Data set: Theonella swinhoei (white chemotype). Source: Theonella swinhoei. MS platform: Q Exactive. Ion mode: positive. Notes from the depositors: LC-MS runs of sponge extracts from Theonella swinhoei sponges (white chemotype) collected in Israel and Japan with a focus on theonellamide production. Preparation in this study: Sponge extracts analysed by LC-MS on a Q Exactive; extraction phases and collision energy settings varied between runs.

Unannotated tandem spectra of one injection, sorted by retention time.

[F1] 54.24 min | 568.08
> 121.1010 4;
> 123.1171 4;
> 133.0860 5;
> 135.1169 4;
> 149.0232 8;
> 149.1327 3;
> 157.1223 11;
> 163.1484 3;
> 175.1328 21;
> 227.2004 76;
> 228.2040 10;
> 233.1741 7;
> 250.2524 5;
> 252.2684 18;
> 253.2717 3;
> 264.2682 59;
> 265.2719 12;
> 266.2838 27;
> 267.2869 5;
> 276.2675 4;
> 278.2838 100;
> 279.2873 20;
> 282.2786 6;
> 290.2834 10;
> 291.2871 3;
> 296.2943 12;
> 407.8168 5;
> 422.8028 3;
> 425.8275 6;
> 426.8276 3;
> 452.4456 5;
> 481.8170 3;
> 493.4334 14;
> 494.4372 5;
> 539.4780 3;
> 566.5551 3

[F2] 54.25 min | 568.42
> 118.0949 2;
> 121.1014 3;
> 123.1169 3;
> 133.0862 4;
> 135.1172 3;
> 149.0233 8;
> 157.1223 11;
> 175.1328 22;
> 227.2003 81;
> 228.2037 8;
> 233.1746 6;
> 250.2519 5;
> 252.2681 15;
> 253.2726 4;
> 264.2682 60;
> 265.2720 11;
> 266.2840 27;
> 267.2869 7;
> 276.2683 5;
> 278.2838 100;
> 279.2874 21;
> 282.2786 7;
> 290.2833 10;
> 291.2876 2;
> 296.2943 14;
> 297.2988 2;
> 298.3094 2;
> 311.2939 2;
> 407.8181 2;
> 422.8030 4;
> 425.8293 4;
> 426.8281 2;
> 452.4450 6;
> 493.4348 16;
> 494.4376 6;
> 539.4755 3

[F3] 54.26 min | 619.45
> 133.0860 100;
> 134.0892 3;
> 149.0233 15;
> 149.1321 3;
> 151.0966 9;
> 157.1223 53;
> 158.1257 3;
> 159.1381 8;
> 165.0915 2;
> 173.1171 6;
> 175.1329 96;
> 176.1362 10;
> 177.1121 20;
> 184.0736 11;
> 195.1229 12;
> 215.1642 3;
> 227.2001 11;
> 233.1746 36;
> 234.1791 2;
> 239.1488 63;
> 251.1855 6;
> 264.0641 3;
> 291.2162 8;
> 304.0961 3;
> 309.2270 3;
> 363.2977 7;
> 367.2689 3;
> 397.1546 3;
> 447.2910 2;
> 453.2179 9;
> 478.3286 6;
> 505.3354 2;
> 509.2828 9;
> 563.3806 3;
> 574.5542 3;
> 617.1376 23

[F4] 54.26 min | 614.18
> 149.0450 18;
> 151.0420 6;
> 167.0553 17;
> 175.1329 6;
> 221.0845 16;
> 222.0852 6;
> 223.0811 7;
> 225.0423 7;
> 227.2000 10;
> 239.0947 48;
> 240.0954 24;
> 241.0920 32;
> 268.9746 9;
> 269.9760 6;
> 270.9754 10;
> 285.0092 82;
> 286.0096 51;
> 287.0071 75;
> 288.0072 19;
> 299.0615 43;
> 300.0621 30;
> 301.0590 45;
> 302.0596 13;
> 344.9763 6;
> 345.9763 6;
> 346.9738 13;
> 355.0694 51;
> 356.0702 54;
> 357.0674 100;
> 358.0681 30;
> 359.0654 12;
> 402.9818 13;
> 417.0347 7;
> 419.9936 9;
> 420.9925 22;
> 421.9936 10

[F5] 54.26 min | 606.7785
> 133.0860 21;
> 135.1170 5;
> 147.1166 3;
> 149.0235 13;
> 149.1330 4;
> 157.1223 43;
> 159.1379 10;
> 163.1481 8;
> 169.0262 10;
> 171.1377 9;
> 173.1174 4;
> 175.1329 100;
> 176.1361 9;
> 177.1124 5;
> 177.1636 3;
> 184.0735 9;
> 203.0924 3;
> 227.2006 14;
> 233.1746 31;
> 234.1781 4;
> 239.0945 4;
> 251.1853 4;
> 264.0640 3;
> 266.9572 5;
> 285.0074 4;
> 291.2162 4;
> 299.0606 4;
> 309.2257 3;
> 309.2787 11;
> 351.3001 3;
> 367.1079 3;
> 367.2670 7;
> 439.2007 9;
> 475.3207 8;
> 478.3304 3;
> 495.2648 14

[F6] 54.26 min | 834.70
> 173.1327 10;
> 175.1330 15;
> 175.1483 13;
> 177.1638 11;
> 184.0732 69;
> 189.1634 10;
> 203.1789 8;
> 223.0632 28;
> 225.0424 39;
> 227.0226 7;
> 227.2003 27;
> 229.1947 8;
> 255.2310 5;
> 268.9785 10;
> 279.1584 18;
> 281.0510 10;
> 283.2637 19;
> 285.0093 100;
> 286.0093 24;
> 287.0069 13;
> 299.0613 92;
> 300.0621 22;
> 301.0590 14;
> 307.2634 20;
> 309.2770 14;
> 341.0177 8;
> 355.0695 96;
> 356.0707 31;
> 357.0661 15;
> 359.0279 84;
> 360.0276 22;
> 361.0256 15;
> 415.0344 5;
> 418.9934 9;
> 447.3454 8;
> 478.3260 9

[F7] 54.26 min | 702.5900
> 149.0232 3;
> 168.0786 2;
> 175.1329 6;
> 184.0734 5;
> 227.2004 100;
> 228.2038 17;
> 233.1751 2;
> 236.1490 4;
> 237.1526 3;
> 283.2628 2;
> 285.0096 3;
> 290.2827 3;
> 299.0599 3;
> 309.2785 95;
> 310.2818 21;
> 311.2880 3;
> 355.0697 3;
> 359.0271 2;
> 443.3565 2;
> 444.3592 2;
> 461.3664 4;
> 462.3693 4;
> 475.3819 4;
> 476.3846 4;
> 561.4861 3;
> 563.5029 12;
> 700.5985 9

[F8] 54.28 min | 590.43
> 123.1171 3;
> 125.0001 7;
> 133.0862 12;
> 135.1170 4;
> 149.0234 15;
> 149.0448 7;
> 157.1223 23;
> 159.1378 6;
> 167.0558 9;
> 175.1328 49;
> 176.1359 5;
> 221.0838 4;
> 225.0426 2;
> 227.2000 10;
> 231.1158 2;
> 232.1130 2;
> 233.1743 15;
> 239.0947 33;
> 255.2318 11;
> 264.0656 2;
> 268.9770 11;
> 281.0510 2;
> 285.0094 100;
> 299.0613 38;
> 309.2788 2;
> 344.9751 8;
> 355.0695 53;
> 362.1387 2;
> 400.9835 5;
> 413.2669 5;
> 418.9951 12;
> 478.3257 9;
> 479.3312 2;
> 554.5307 2;
> 572.5376 5;
> 574.5550 5

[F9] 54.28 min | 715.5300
> 149.0234 13;
> 149.1324 9;
> 157.1224 12;
> 159.1381 4;
> 163.1483 6;
> 168.0783 23;
> 175.1329 38;
> 184.0733 21;
> 227.2003 73;
> 228.2034 10;
> 233.1743 18;
> 236.1491 28;
> 237.1520 8;
> 237.2213 13;
> 265.2515 12;
> 280.2629 6;
> 307.2620 6;
> 383.0862 5;
> 456.3665 6;
> 457.3722 9;
> 460.3623 8;
> 461.3672 16;
> 470.3797 4;
> 471.3865 7;
> 474.3790 17;
> 475.3814 20;
> 476.3867 3;
> 477.1262 7;
> 488.3942 12;
> 489.3976 17;
> 490.4034 5;
> 575.5029 100;
> 576.5065 38;
> 603.2670 6;
> 712.6075 7;
> 713.6119 55

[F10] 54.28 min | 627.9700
> 175.1329 19;
> 225.0424 2;
> 227.2004 100;
> 228.2040 12;
> 233.1744 8;
> 283.2627 2;
> 285.0096 4;
> 299.0613 4;
> 355.0690 5;
> 356.0699 2;
> 359.0289 3

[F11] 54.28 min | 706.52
> 149.0235 16;
> 157.1223 23;
> 162.1123 17;
> 175.1329 47;
> 184.0734 100;
> 185.0768 6;
> 199.1689 8;
> 227.2005 85;
> 228.2038 42;
> 229.2075 11;
> 233.1746 22;
> 255.2316 7;
> 278.2841 32;
> 279.2865 6;
> 282.2776 3;
> 290.2839 55;
> 291.2870 16;
> 292.3000 21;
> 304.2997 16;
> 307.2617 5;
> 309.2784 39;
> 310.2818 46;
> 311.2852 21;
> 313.2729 9;
> 484.3635 6;
> 549.4890 4;
> 551.5008 17;
> 552.5086 7;
> 563.5027 66;
> 564.5065 38;
> 565.5154 27;
> 566.5180 8;
> 602.5510 14;
> 645.6276 6;
> 689.6171 15;
> 690.6218 9

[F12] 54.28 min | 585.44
> 133.0863 2;
> 149.0234 6;
> 157.1223 5;
> 175.1330 12;
> 184.0735 2;
> 227.2004 99;
> 228.2038 18;
> 233.1748 4;
> 361.1922 3;
> 415.2389 4;
> 417.2551 26;
> 418.2572 8;
> 471.3015 13;
> 472.3050 6;
> 473.3175 100;
> 474.3212 36;
> 475.3244 5;
> 527.3654 3;
> 529.3810 12;
> 530.3815 6;
> 585.4396 2

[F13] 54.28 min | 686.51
> 149.0234 15;
> 157.1224 6;
> 175.1330 15;
> 184.0737 2;
> 225.0430 3;
> 227.2005 100;
> 228.2040 19;
> 233.1752 5;
> 236.1494 7;
> 255.2308 3;
> 278.2838 2;
> 285.0094 2;
> 290.2840 7;
> 292.2989 3;
> 299.0607 3;
> 304.2995 2;
> 309.2786 93;
> 310.2817 25;
> 311.2854 2;
> 355.0692 3;
> 359.0277 4;
> 360.0289 2;
> 442.3510 6;
> 460.3628 12;
> 461.3663 5;
> 684.4672 3;
> 684.5785 7

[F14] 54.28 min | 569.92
> 118.0951 2;
> 121.1018 2;
> 123.1175 2;
> 133.0861 4;
> 135.1172 2;
> 149.0234 8;
> 157.1224 10;
> 175.1329 22;
> 176.1364 2;
> 227.2004 53;
> 228.2039 12;
> 233.1745 7;
> 252.2684 14;
> 253.2717 3;
> 264.2685 57;
> 265.2719 15;
> 266.2841 26;
> 267.2877 7;
> 278.2841 100;
> 279.2875 25;
> 280.2909 3;
> 282.2787 7;
> 296.2946 13;
> 297.2975 4;
> 422.8054 3;
> 493.4342 5;
> 494.4379 3

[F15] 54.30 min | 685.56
> 149.0233 9;
> 157.1222 4;
> 175.1329 10;
> 227.2005 100;
> 228.2040 14;
> 233.1746 4;
> 236.1489 3;
> 255.2320 2;
> 290.2850 3;
> 299.0613 2;
> 309.2785 90;
> 310.2818 21;
> 359.0276 3;
> 442.3531 3;
> 460.3625 11;
> 461.3663 4;
> 683.4562 3

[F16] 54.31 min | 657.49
> 149.0231 3;
> 157.1222 10;
> 175.1329 23;
> 176.1362 3;
> 227.2004 100;
> 228.2038 6;
> 233.1746 9;
> 255.2316 94;
> 278.2845 4;
> 283.2628 80;
> 292.2992 4;
> 432.3680 27;
> 433.3713 8;
> 446.3840 3;
> 505.3328 3;
> 563.3770 2;
> 621.4124 2

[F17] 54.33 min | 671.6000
> 149.0233 7;
> 157.1223 3;
> 175.1329 7;
> 227.2004 23;
> 228.2040 2;
> 233.1745 3;
> 432.3681 100;
> 433.3713 30;
> 434.3744 6;
> 446.3837 15;
> 447.3870 5;
> 671.6012 24

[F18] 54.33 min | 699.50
> 149.0232 3;
> 162.1126 4;
> 175.1330 2;
> 200.1281 2;
> 227.2000 5;
> 236.1490 70;
> 237.1526 9;
> 299.0615 2;
> 355.0697 2;
> 442.3522 40;
> 443.3554 14;
> 444.3608 3;
> 456.3679 34;
> 457.3707 12;
> 458.3738 3;
> 460.3628 100;
> 461.3658 35;
> 462.3695 6;
> 472.3646 3;
> 473.3656 5;
> 474.3785 79;
> 475.3819 27;
> 476.3848 5;
> 697.5774 6

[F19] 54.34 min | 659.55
> 149.1324 4;
> 157.1223 4;
> 173.1324 17;
> 175.1328 10;
> 177.1637 11;
> 189.1635 4;
> 227.2003 96;
> 228.2038 16;
> 233.1746 5;
> 255.2316 77;
> 256.2349 14;
> 259.2417 37;
> 265.1949 3;
> 283.2627 100;
> 284.2661 21;
> 292.2990 2;
> 357.2418 33;
> 361.2742 2;
> 385.2374 3;
> 432.3711 3;
> 433.3716 5;
> 643.4702 6

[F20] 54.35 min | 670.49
> 144.1019 2;
> 149.0234 4;
> 157.1224 2;
> 162.1125 2;
> 175.1329 5;
> 227.2004 15;
> 233.1747 2;
> 432.3681 100;
> 433.3714 27;
> 434.3746 3;
> 446.3838 25;
> 447.3871 8

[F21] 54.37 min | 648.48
> 233.1747 4;
> 479.2720 13;
> 480.2749 4;
> 535.3331 100;
> 536.3365 45;
> 537.3405 11;
> 591.3957 10;
> 592.3987 5;
> 646.3996 3

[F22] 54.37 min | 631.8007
> 133.0860 13;
> 149.0233 35;
> 157.1223 41;
> 159.1379 9;
> 167.0338 3;
> 173.1171 5;
> 173.1322 2;
> 175.1328 100;
> 176.1359 13;
> 177.0546 2;
> 184.0735 9;
> 193.1426 2;
> 199.1695 3;
> 215.1639 2;
> 225.0426 2;
> 227.2004 26;
> 228.2036 18;
> 229.2063 3;
> 231.1134 2;
> 233.1745 45;
> 233.1964 2;
> 234.1784 5;
> 251.1842 3;
> 264.0647 2;
> 291.2172 7;
> 299.0617 3;
> 307.2629 5;
> 309.2255 5;
> 362.1382 2;
> 367.2686 3;
> 413.2648 6;
> 425.3120 3;
> 505.3290 3

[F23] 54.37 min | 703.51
> 175.1330 3;
> 184.0734 5;
> 227.2005 100;
> 228.2039 18;
> 309.2785 97;
> 310.2819 25;
> 311.2850 3;
> 563.5034 15;
> 564.5082 5

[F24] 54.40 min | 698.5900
> 175.1331 3;
> 227.2000 5;
> 236.1491 66;
> 237.1528 8;
> 413.3266 3;
> 442.3525 34;
> 443.3558 10;
> 454.3518 5;
> 456.3677 30;
> 457.3693 12;
> 460.3629 95;
> 461.3665 28;
> 462.3699 5;
> 472.3637 12;
> 473.3676 3;
> 474.3787 71;
> 475.3821 25;
> 476.3848 3;
> 696.5771 12;
> 698.5922 100

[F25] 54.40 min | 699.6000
> 162.1124 5;
> 175.1331 2;
> 227.2001 8;
> 236.1490 74;
> 237.1525 9;
> 299.0608 4;
> 355.0704 2;
> 442.3527 36;
> 443.3571 13;
> 444.3574 2;
> 456.3683 36;
> 457.3715 14;
> 460.3631 100;
> 461.3658 34;
> 462.3695 8;
> 473.3655 6;
> 474.3785 83;
> 475.3816 30;
> 476.3886 6;
> 697.5789 7;
> 699.5956 59

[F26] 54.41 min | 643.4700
> 133.0862 9;
> 135.1167 44;
> 136.1203 3;
> 145.0493 4;
> 149.0233 4;
> 149.1324 10;
> 157.1223 17;
> 159.1166 3;
> 163.1483 4;
> 173.1324 92;
> 174.1354 12;
> 175.1328 42;
> 177.1639 16;
> 184.0736 3;
> 185.1324 8;
> 189.1638 3;
> 227.2005 13;
> 233.1747 18;
> 255.2090 3;
> 255.2320 14;
> 259.2418 76;
> 260.2449 17;
> 265.1951 14;
> 269.2253 7;
> 283.2615 13;
> 284.2661 7;
> 287.2361 9;
> 309.2761 3;
> 357.2422 64;
> 358.2451 15;
> 361.2737 3;
> 385.2367 91;
> 386.2410 26;
> 513.3436 6;
> 569.4105 4;
> 643.4719 100

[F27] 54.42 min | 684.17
> 149.0234 5;
> 157.1224 4;
> 175.1330 9;
> 227.2004 100;
> 228.2039 9;
> 233.1739 3;
> 309.2784 92;
> 310.2820 13;
> 359.0281 3;
> 442.3530 2;
> 446.3843 5;
> 460.3611 5;
> 681.5289 5;
> 682.5263 6

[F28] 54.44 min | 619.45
> 173.1174 3;
> 175.1328 100;
> 176.1361 3;
> 177.1116 13;
> 184.0736 12;
> 191.1790 6;
> 193.1428 4;
> 195.1219 5;
> 202.0921 3;
> 227.2000 13;
> 231.1588 4;
> 233.1739 53;
> 234.1760 4;
> 239.1085 3;
> 239.1487 43;
> 240.9252 2;
> 251.1863 4;
> 266.3163 2;
> 291.2154 7;
> 309.2269 5;
> 309.2783 47;
> 310.2817 33;
> 365.3190 3;
> 367.2693 11;
> 447.2865 4;
> 478.3307 4;
> 505.3385 3;
> 507.4178 3;
> 509.2858 4;
> 519.1790 4;
> 617.1315 5;
> 617.5833 7

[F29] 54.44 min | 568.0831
> 121.1016 3;
> 123.1171 3;
> 129.0551 3;
> 133.0861 3;
> 135.1170 3;
> 137.1326 2;
> 149.0232 5;
> 149.1327 2;
> 157.1223 8;
> 175.1328 15;
> 227.2003 62;
> 228.2034 8;
> 233.1739 5;
> 250.2512 3;
> 252.2683 16;
> 253.2720 3;
> 264.2682 62;
> 265.2720 14;
> 266.2838 27;
> 267.2875 5;
> 276.2684 3;
> 278.2838 100;
> 279.2872 22;
> 282.2782 7;
> 290.2837 6;
> 296.2946 12;
> 422.8033 4;
> 425.8278 3

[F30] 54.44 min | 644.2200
> 133.0858 15;
> 133.1013 4;
> 135.1168 58;
> 149.0234 18;
> 149.1328 16;
> 157.1223 35;
> 159.1169 6;
> 159.1375 6;
> 163.1478 5;
> 173.0718 5;
> 173.1322 100;
> 174.1358 16;
> 175.1329 82;
> 177.1636 19;
> 185.1322 6;
> 227.2000 6;
> 233.1744 32;
> 255.2079 5;
> 255.2313 18;
> 259.2419 90;
> 260.2450 18;
> 265.1946 18;
> 269.2255 5;
> 284.2662 4;
> 287.2367 14;
> 307.2641 5;
> 357.2421 56;
> 358.2447 23;
> 361.2742 4;
> 385.2368 83;
> 386.2412 25;
> 399.2527 5;
> 473.3167 11;
> 513.3546 6;
> 569.4108 5;
> 621.4164 5
